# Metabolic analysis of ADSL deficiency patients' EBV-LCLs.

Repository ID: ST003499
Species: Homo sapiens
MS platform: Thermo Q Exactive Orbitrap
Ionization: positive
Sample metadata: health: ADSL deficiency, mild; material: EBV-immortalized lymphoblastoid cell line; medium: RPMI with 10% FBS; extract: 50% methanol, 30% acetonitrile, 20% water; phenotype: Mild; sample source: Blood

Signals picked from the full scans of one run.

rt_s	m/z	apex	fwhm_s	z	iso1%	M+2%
623	148.097	1.9e6	63	-	-	-
624	104.071	2.3e7	8	1	4	-
624	83.060	4.7e6	5	-	-	-
624	132.077	3.9e6	8	-	-	-
624	87.044	2.0e6	6	-	-	-
627	90.055	1.4e7	8	1	4	-
627	146.980	3.0e6	34	-	-	-
627	148.080	2.3e6	6	-	-	-
628	86.060	2.5e6	15	1	6	-
628	128.954	1.0e6	11	-	-	-
629	90.055	1.4e7	6	-	-	-
629	87.044	2.7e6	9	1	5	-
629	105.074	1.4e6	6	1	8	6
630	86.060	2.7e6	6	1	5	-
632	83.060	4.4e6	8	-	-	-
633	114.091	9.7e5	29	-	-	-
634	348.070	8.0e6	14	1	11	2
635	144.982	8.7e6	49	1	4	46
635	250.051	2.5e6	34	-	-	-
635	559.158	1.7e6	11	1	18	-
635	116.071	1.3e6	74	-	-	-
637	83.060	5.0e6	5	-	-	-
637	156.077	4.6e6	25	-	-	-
637	189.123	3.0e6	131	-	-	-
637	315.158	1.6e6	33	1	13	-
637	76.039	1.5e6	10	-	-	-
639	308.091	9.2e7	11	1	11	4
639	330.073	9.6e6	10	1	12	5
639	118.061	2.2e6	5	-	-	-
639	179.048	1.3e6	12	-	-	-
640	519.179	2.3e6	10	1	17	8
642	212.095	1.1e8	65	1	8	4
642	148.055	1.5e6	10	-	-	-
642	148.042	1.0e6	13	-	-	-
643	130.050	4.4e7	12	1	5	1
643	84.044	3.9e6	11	1	4	-
644	148.060	2.1e8	12	1	6	1
644	102.055	7.2e6	11	1	5	-
644	83.060	4.6e6	6	-	-	-
645	664.116	1.0e7	13	1	25	5
645	194.085	6.2e6	83	1	9	4
645	171.076	5.0e6	14	1	8	-
645	359.148	1.2e6	11	-	-	-
647	118.061	6.2e6	10	1	3	-
647	332.562	4.5e6	13	2	23	-
647	123.055	4.1e6	30	1	9	-
647	136.062	3.5e6	10	-	-	-
647	192.024	1.3e6	14	-	-	-
649	83.060	5.0e6	23	-	-	-
650	361.183	1.8e6	11	1	13	-
650	216.063	1.7e6	11	1	8	-
655	171.113	1.1e7	19	-	-	-
657	124.087	6.4e6	20	-	-	-
657	166.098	3.1e6	93	-	-	-
657	143.082	2.7e6	42	1	8	-
657	125.071	1.7e6	19	1	8	-
657	139.018	1.4e6	48	-	-	-
659	114.091	9.3e5	33	1	9	-
662	178.009	1.5e6	9	-	-	-
663	134.045	9.9e6	10	1	5	1
663	176.103	2.7e6	11	1	9	-
663	159.076	1.4e6	11	-	-	-
664	124.087	5.8e6	9	-	-	-
665	156.042	9.8e5	15	-	-	-
667	184.065	6.0e6	6	-	-	-
667	395.161	4.7e6	13	1	15	-
667	184.082	4.7e6	15	-	-	-
667	184.080	3.6e6	14	-	-	-
667	185.071	3.1e6	14	-	-	-
667	184.062	2.7e6	8	-	-	-
667	120.102	1.8e6	4	-	-	-
667	184.142	1.8e6	8	-	-	-
667	427.106	1.5e6	10	1	16	-
667	184.052	1.1e6	15	-	-	-
667	245.113	9.8e5	15	-	-	-
668	367.139	1.5e7	9	1	11	2
668	184.097	2.5e6	13	-	-	-
668	578.227	1.7e6	9	1	30	-
668	184.059	1.6e6	10	-	-	-
668	184.007	1.4e6	11	-	-	-
668	184.101	1.4e6	18	-	-	-
669	125.000	1.8e6	14	-	-	-
669	600.209	1.0e6	10	1	27	-
670	184.073	7.9e8	14	1	5	1
670	262.051	2.3e7	16	1	5	4
670	206.055	2.1e7	15	1	6	1
670	389.121	4.2e6	9	1	13	-
670	139.018	1.3e6	9	-	-	-
670	628.230	1.2e6	10	1	30	-
672	417.143	5.3e6	14	1	15	4
672	120.102	2.2e6	5	-	-	-
672	284.033	1.2e6	20	-	-	-
673	83.060	5.5e6	25	-	-	-
673	184.048	2.4e6	13	-	-	-
677	445.165	3.3e6	14	1	14	9
679	250.051	2.8e6	37	1	7	-
681	234.077	2.2e7	40	-	-	-
681	171.113	9.4e6	15	-	-	-
681	101.071	8.0e6	215	-	-	-
681	125.071	1.9e6	62	-	-	-
